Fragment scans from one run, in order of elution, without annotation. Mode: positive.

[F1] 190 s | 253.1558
m/z (Th)  height
111.081  757
111.119  741
139.076  515
147.131  923
153.125  666
155.066  620
161.061  379
170.014  605
181.049  515
187.154  590
191.018  696
193.084  666
194.128  530
195.163  182
195.194  227
195.915  575
207.103  787
207.149  620
208.087  999
215.085  560
215.177  515
233.079  469
237.223  696
245.082  605
251.125  439
251.157  484

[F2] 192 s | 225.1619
m/z (Th)  height
107.087  259
109.069  303
115.070  247
127.077  278
131.074  259
135.076  272
141.814  240
144.960  240
148.048  126
153.135  171
160.075  259
162.136  234
164.022  120
165.127  221
167.146  285
171.906  291
172.128  335
173.090  202
174.930  354
180.105  316
182.977  183
184.088  234
186.110  133
186.192  183
186.958  171
189.135  367
191.109  303
191.145  228
194.089  354
201.144  335
205.067  310
207.135  999
209.117  310
223.095  183
223.132  310
223.179  310

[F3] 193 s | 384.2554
m/z (Th)  height
102.068  300
124.082  493
130.024  331
133.087  999
153.088  293
155.098  362
168.102  306
175.101  325
177.114  593
199.128  674
221.143  356
222.092  281
239.141  300
243.146  705
244.080  325
244.154  368
257.064  431
261.122  287
265.164  331
267.096  331
272.111  331
307.184  362
315.219  443
329.699  293
331.204  318
334.075  581
340.155  287
341.100  325
349.154  306
350.669  393
365.202  393
367.214  312
369.149  374
375.743  350
382.146  343
382.201  524

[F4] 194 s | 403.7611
m/z (Th)  height
151.039  513
161.023  385
165.084  440
166.095  449
169.060  550
175.117  440
182.063  513
183.104  422
204.073  449
209.148  449
210.971  385
217.105  385
232.132  431
249.146  394
261.132  467
265.164  449
298.165  440
301.109  477
311.085  403
343.167  458
347.201  403
353.317  413
357.086  422
367.213  403
382.108  559
384.726  394
386.266  458
388.134  495
393.729  477
394.729  513
395.226  880
395.724  999
396.728  394
401.192  394
401.259  422
402.153  477

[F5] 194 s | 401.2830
m/z (Th)  height
120.078  531
133.085  999
194.888  393
205.129  638
211.095  457
227.123  574
229.050  446
229.208  531
243.163  446
249.161  680
258.089  510
268.173  478
321.080  468
333.071  414
335.331  701
345.165  478
347.138  393
351.139  521
354.151  584
356.113  680
358.140  404
359.112  404
381.217  436
381.245  489
384.188  425
384.238  531
384.730  531
387.162  404
392.740  500
393.243  446
395.220  638
399.133  457
399.167  755
399.213  414
399.247  680
399.325  531

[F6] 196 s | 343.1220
m/z (Th)  height
109.029  310
109.104  268
111.146  226
122.038  794
128.069  263
131.052  242
137.062  778
148.848  221
155.104  237
156.107  252
161.063  242
162.070  273
163.074  447
165.071  237
181.046  999
182.056  315
189.030  263
203.150  226
207.092  231
211.101  231
264.105  289
267.063  258
267.164  252
279.159  221
289.142  221
289.175  237
292.144  347
295.126  368
305.126  237
307.187  442
325.085  410
326.243  263
327.164  226
329.204  284
341.202  252
341.264  252

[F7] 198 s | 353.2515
m/z (Th)  height
107.050  242
109.064  109
116.978  212
181.047  327
197.084  230
201.173  61
210.102  254
220.892  254
222.101  176
225.002  381
227.147  266
233.073  303
257.077  303
269.087  309
277.098  260
279.145  248
282.015  236
292.168  188
299.159  182
305.112  206
307.020  133
314.206  285
318.187  248
333.104  194
335.123  73
337.177  206
349.028  170
349.865  388
351.182  309
351.213  999
351.281  291

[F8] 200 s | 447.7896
m/z (Th)  height
95.077  879
137.058  433
151.119  614
162.064  481
175.099  470
177.116  493
188.100  746
206.935  409
233.079  481
233.152  481
239.124  397
240.126  445
267.158  409
279.145  541
303.099  590
313.167  505
324.168  505
351.087  638
353.014  409
387.229  626
394.104  590
395.223  614
405.172  409
432.166  433
436.770  518
437.286  638
439.257  999
439.761  457
440.747  481
445.249  409
445.283  433
446.199  397

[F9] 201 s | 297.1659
m/z (Th)  height
95.044  414
107.051  513
115.055  477
121.106  405
130.160  495
131.053  387
133.067  405
135.083  540
143.102  459
157.104  387
165.089  369
169.045  450
174.013  423
175.117  351
193.070  513
204.096  468
212.085  594
223.821  477
226.045  459
231.099  414
232.035  522
233.100  603
234.062  369
235.104  441
237.100  360
238.098  495
248.254  477
251.915  441
257.246  477
258.239  387
261.180  369
263.172  387
279.134  999
280.152  423
281.171  414
295.142  594

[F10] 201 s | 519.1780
m/z (Th)  height
181.049  774
182.085  605
183.061  549
219.051  732
271.049  563
281.101  605
287.145  563
293.179  605
299.087  661
299.118  732
305.091  690
308.151  661
317.070  661
322.111  577
327.960  690
333.010  717
335.138  717
344.208  661
364.195  549
366.710  717
397.156  577
417.136  675
419.085  577
427.100  661
437.082  633
463.267  563
480.990  760
489.499  591
491.249  619
498.496  717
507.552  690
511.267  999
515.758  619
516.617  717
517.192  661
517.581  675

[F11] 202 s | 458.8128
m/z (Th)  height
151.027  673
177.111  586
179.076  576
188.106  673
221.138  652
232.128  999
241.067  510
274.167  510
275.166  478
276.101  739
276.158  532
282.286  510
287.149  543
291.040  554
291.189  565
322.097  597
349.195  500
350.107  532
351.311  489
361.231  489
363.660  500
367.102  489
385.883  489
396.193  489
404.223  510
405.769  532
406.250  619
423.247  554
442.227  565
446.216  662
450.272  608
456.235  554
456.855  500
457.159  912
457.199  554
457.210  706

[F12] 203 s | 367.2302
m/z (Th)  height
96.085  324
107.087  246
121.042  295
125.099  225
157.058  232
157.088  232
164.175  352
165.010  232
172.052  267
173.098  324
181.183  281
189.128  295
195.103  260
232.147  211
235.095  331
235.138  295
239.131  303
241.732  239
245.151  274
246.067  289
246.158  267
251.125  865
265.135  289
274.078  352
291.298  295
293.070  345
301.103  295
305.171  310
309.169  661
313.378  443
332.226  317
349.199  218
362.098  408
365.129  373
365.143  246
365.193  999

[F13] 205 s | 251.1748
m/z (Th)  height
142.945  366
147.112  544
155.972  555
158.964  611
190.065  677
191.101  444
202.077  377
217.156  411
217.202  333
233.119  633
236.213  444
248.753  222
249.111  466
249.146  999
249.182  577

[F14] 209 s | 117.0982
m/z (Th)  height
88.459  749
101.954  999

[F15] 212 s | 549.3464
m/z (Th)  height
133.085  558
145.060  473
190.062  452
201.116  589
207.944  484
243.169  799
249.123  631
251.122  442
276.158  526
293.213  568
299.069  494
300.140  463
301.200  473
351.173  431
355.133  494
357.037  473
357.131  704
366.184  536
366.210  526
368.988  463
374.005  515
381.134  494
382.084  547
423.177  473
430.252  536
446.703  515
505.178  463
527.077  431
533.309  505
536.951  442
543.291  452
546.826  999
547.288  442
547.342  936

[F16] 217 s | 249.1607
m/z (Th)  height
125.093  796
151.075  863
164.915  745
173.100  677
191.101  711
192.103  745
197.081  339
201.051  711
206.111  999
207.135  626
209.116  576
219.115  796
227.121  85
236.115  880

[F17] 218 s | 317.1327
m/z (Th)  height
107.054  583
115.038  782
125.059  932
135.164  316
138.968  899
159.001  899
174.007  749
177.164  849
192.037  599
201.122  616
229.957  466
231.026  549
242.143  366
255.229  549
257.083  566
259.049  533
259.086  483
260.097  999
263.995  466
267.037  882
269.197  949
272.124  732
276.703  250
281.150  682
283.176  766
291.036  816
293.083  549
297.203  849
313.198  782
314.160  732
315.180  666

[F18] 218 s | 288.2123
m/z (Th)  height
92.901  750
111.016  750
122.071  485
128.064  588
129.068  602
135.078  720
138.104  705
146.009  191
146.117  470
161.142  573
171.083  500
172.073  353
173.087  558
174.086  617
189.163  705
195.141  632
198.111  999
213.126  691
214.114  882
215.148  397
225.034  588
231.150  500
231.172  617
242.044  514
246.204  632
247.289  544
266.172  441
268.104  955
268.140  779
270.171  705
270.194  720
271.150  353
271.180  573
273.100  632
273.215  691
286.262  544

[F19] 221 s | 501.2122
m/z (Th)  height
107.050  185
108.051  167
118.074  194
129.099  226
133.060  172
190.027  163
195.119  203
208.079  167
218.098  230
222.068  221
224.090  181
238.998  194
263.169  226
269.881  172
283.156  194
317.131  181
344.655  212
359.128  163
363.091  163
368.095  172
385.188  163
396.269  221
407.326  244
412.136  199
432.273  172
440.922  190
441.149  999
442.152  497
443.157  163
449.294  176
450.096  203
454.651  226
455.236  217
485.264  221
491.192  190
499.206  181

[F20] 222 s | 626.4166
m/z (Th)  height
104.026  543
127.113  777
137.063  617
179.074  691
191.074  580
192.924  518
205.053  691
205.090  703
207.115  654
208.059  518
209.082  605
245.144  555
277.095  567
289.111  531
309.711  531
347.101  567
357.064  629
386.196  592
399.249  555
405.192  580
417.175  654
423.116  543
551.132  567
563.209  555
567.591  605
574.529  716
577.342  531
598.209  543
600.211  555
601.699  999
603.081  691
605.507  716
611.216  543
620.987  753
623.051  888
623.493  950

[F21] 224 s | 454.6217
m/z (Th)  height
124.085  381
134.085  436
145.053  518
168.104  572
187.945  445
219.802  445
221.138  418
240.095  481
243.153  518
243.822  436
249.114  527
251.094  427
265.162  999
267.151  363
271.990  363
280.167  572
287.179  599
287.975  372
291.148  436
300.196  427
300.858  554
309.067  545
316.684  481
323.227  554
331.200  581
353.224  372
394.231  454
403.255  481
408.994  500
428.121  445
433.246  400
435.276  590
447.267  472
451.264  363
452.255  945
452.353  436

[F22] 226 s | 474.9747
m/z (Th)  height
102.975  388
133.086  753
144.015  395
146.098  365
177.111  999
199.129  395
200.131  455
215.051  365
218.094  350
221.114  395
221.139  723
235.788  432
243.150  388
254.137  395
255.958  350
265.145  425
265.167  693
271.885  343
276.124  455
287.182  336
315.170  373
317.162  343
324.197  358
361.178  470
368.213  328
382.127  320
382.435  432
397.250  350
401.248  373
403.251  336
419.262  440
447.924  410
457.127  343
461.935  380
467.951  500
473.293  432

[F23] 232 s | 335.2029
m/z (Th)  height
93.004  999
96.986  460
101.062  697
137.070  355
138.069  500
157.048  552
164.984  526
184.001  592
188.147  223
208.995  447
221.081  644
231.105  408
245.827  79
247.092  697
248.122  776
257.153  500
259.087  434
262.049  539
265.070  526
265.981  447
273.110  565
275.133  710
283.096  210
289.111  223
289.178  421
318.208  145
333.173  500
333.198  315
333.235  539

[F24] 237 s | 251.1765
m/z (Th)  height
115.115  237
117.071  188
124.078  237
171.100  157
171.987  148
173.132  152
174.126  143
175.151  166
177.061  184
191.076  134
192.068  143
204.056  175
207.092  139
211.037  175
215.054  179
223.140  224
230.018  228
231.133  161
233.091  143
233.156  354
234.153  193
235.162  166
237.000  143
237.115  188
238.958  255
243.033  179
244.764  188
249.117  220
249.147  999

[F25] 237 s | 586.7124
m/z (Th)  height
79.081  475
144.080  534
147.016  514
171.859  446
203.065  504
206.094  485
211.086  495
221.132  534
232.129  466
245.152  504
265.171  727
267.184  495
272.837  621
287.165  601
318.699  514
336.188  437
351.218  495
364.199  475
374.136  446
388.240  495
442.277  427
461.213  514
525.138  466
570.163  485
571.247  466
579.338  582
579.654  543
582.792  475
582.993  601
583.714  553
583.979  689
584.327  621
584.956  495
585.006  999
585.034  640
585.176  446

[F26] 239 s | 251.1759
m/z (Th)  height
108.851  650
141.121  809
149.132  698
175.106  761
177.069  571
183.815  999
186.999  603
192.106  603
205.081  571
232.087  555
233.152  492
235.095  634
235.165  460
249.149  745

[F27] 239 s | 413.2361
m/z (Th)  height
95.048  639
95.095  950
99.043  721
123.045  753
137.096  819
163.088  671
165.094  803
167.113  590
175.075  639
203.082  803
205.155  655
207.069  999
227.120  671
251.125  721
261.164  606
265.196  770
267.151  573
276.204  852
309.119  606
329.128  688
335.178  557
339.165  721
343.219  557
371.155  573
371.232  639
375.188  671
378.127  966
379.215  688
387.151  606
393.133  688
393.255  753
396.197  655
410.727  671
411.223  705
411.233  688
411.342  655

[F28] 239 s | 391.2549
m/z (Th)  height
83.120  835
98.030  522
129.091  656
144.072  820
149.023  462
152.060  701
159.117  746
167.038  462
182.071  671
193.043  597
213.112  522
227.124  701
245.138  671
254.143  358
256.104  611
269.237  776
275.120  716
278.209  731
293.217  641
311.180  447
330.310  567
331.077  447
333.050  582
333.668  552
335.214  537
348.140  656
355.213  537
355.238  671
359.139  492
372.218  343
373.220  999
373.255  447
374.248  492
374.298  432
389.193  940
389.248  537

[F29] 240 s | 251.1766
m/z (Th)  height
95.029  542
115.025  585
129.165  143
166.979  657
173.061  528
175.127  571
184.085  685
202.085  699
207.967  457
215.174  542
249.151  999

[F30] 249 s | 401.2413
m/z (Th)  height
123.045  734
124.091  999
140.075  638
147.049  421
151.107  602
153.088  445
157.087  505
171.100  505
171.134  541
173.074  481
181.087  541
181.119  505
193.092  457
196.087  674
203.074  686
214.112  577
221.940  433
267.164  722
267.948  457
283.203  505
292.195  445
295.189  493
306.113  686
325.122  650
327.123  445
339.050  457
346.252  638
362.120  530
365.106  698
369.121  577
371.231  541
383.206  554
383.256  421
384.710  530
385.230  433
399.232  481

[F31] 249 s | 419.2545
m/z (Th)  height
97.078  93
111.079  104
111.098  95
115.059  93
125.097  143
133.087  95
135.085  95
157.088  251
168.074  100
182.049  104
189.114  97
196.073  91
207.086  95
213.111  294
227.128  251
230.150  93
231.130  133
232.083  95
235.091  100
245.139  269
249.136  95
251.090  91
261.106  131
263.086  153
324.110  112
326.138  91
357.165  95
383.204  448
384.208  108
387.230  151
390.387  104
401.219  999
402.217  238
403.225  97
409.251  118
417.189  95

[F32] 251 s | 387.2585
m/z (Th)  height
99.045  781
107.056  909
131.038  400
137.060  999
182.068  836
183.103  654
185.053  709
185.072  672
191.139  472
193.078  654
204.084  872
205.066  727
207.106  981
209.093  763
209.153  600
217.140  545
227.132  727
233.085  745
260.116  999
273.133  944
278.095  527
297.114  799
309.199  963
325.157  944
327.109  618
331.236  927
333.231  418
343.123  672
351.210  418
353.226  472
355.110  818
358.147  854
367.258  491
371.204  872
372.213  709
384.109  799

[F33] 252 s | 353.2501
m/z (Th)  height
157.092  476
178.092  277
183.907  392
233.155  353
241.963  269
253.011  284
293.167  415
296.216  138
297.179  292
302.316  215
314.036  108
315.162  292
316.060  277
323.076  338
327.012  261
334.187  253
343.060  323
351.180  361
351.211  999

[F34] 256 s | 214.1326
m/z (Th)  height
124.997  624
132.015  392
132.040  268
140.042  999
152.965  821
171.992  874
174.988  178
194.053  946

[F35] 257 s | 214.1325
m/z (Th)  height
149.127  765
166.927  786
174.028  956
195.058  999
195.177  531
197.112  723

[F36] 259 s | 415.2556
m/z (Th)  height
95.089  557
97.100  525
125.097  587
151.070  525
155.029  495
167.069  484
171.098  484
172.067  495
200.234  474
201.093  587
219.103  515
223.098  525
225.115  557
227.129  690
231.129  453
233.091  495
235.131  453
268.163  453
288.151  505
291.155  505
299.213  557
303.113  464
310.243  505
320.132  453
327.019  495
373.116  557
373.182  474
379.234  474
389.251  495
391.260  464
395.262  783
397.220  731
401.096  484
413.219  999
413.241  989
413.251  505

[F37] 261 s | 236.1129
m/z (Th)  height
88.869  288
103.947  593
109.064  660
123.120  542
146.057  407
156.993  898
171.030  813
181.060  677
183.001  728
198.963  322
205.123  610
207.015  525
212.122  999
217.137  779
219.139  881
223.166  593
227.061  762
227.120  643
234.095  745

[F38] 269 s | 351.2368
m/z (Th)  height
96.038  251
147.080  316
163.983  79
172.101  266
183.103  194
210.901  273
217.753  36
229.070  316
231.117  201
247.972  367
252.179  230
258.095  424
261.112  288
271.196  309
293.206  93
303.230  144
303.667  108
305.671  417
310.173  244
315.201  244
315.229  402
319.192  288
319.758  244
330.085  144
331.174  108
333.133  251
333.994  251
338.084  417
342.172  93
348.236  151
349.135  266
349.189  999
349.248  675

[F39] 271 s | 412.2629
m/z (Th)  height
95.087  258
111.079  236
135.080  220
163.009  104
174.927  187
209.122  198
233.070  236
240.155  137
245.278  176
283.153  132
295.193  187
297.138  181
301.137  126
302.372  143
308.091  263
321.204  159
327.213  291
335.746  198
344.108  209
351.068  137
351.187  143
353.225  181
355.170  252
357.255  291
358.814  263
365.137  143
369.669  181
383.170  203
387.185  230
393.966  104
395.227  203
397.219  192
409.304  209
410.230  181
410.288  999

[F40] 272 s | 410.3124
m/z (Th)  height
107.085  530
155.111  500
163.113  459
168.125  408
173.118  459
177.124  449
193.164  489
211.063  428
211.109  387
221.111  500
237.806  551
249.191  438
265.141  622
270.096  520
274.177  489
276.220  693
293.138  469
311.236  520
314.157  438
325.204  663
335.203  418
339.872  520
345.157  459
351.205  500
355.122  673
363.193  489
365.194  398
366.206  408
375.230  479
375.801  479
392.237  540
395.286  449
397.247  408
408.208  408
408.237  999
408.271  510

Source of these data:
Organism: Homo sapiens
MS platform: maXis
Material: skin swab
Clinical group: healthy
Extract: ethanol-water (1:1)
Method: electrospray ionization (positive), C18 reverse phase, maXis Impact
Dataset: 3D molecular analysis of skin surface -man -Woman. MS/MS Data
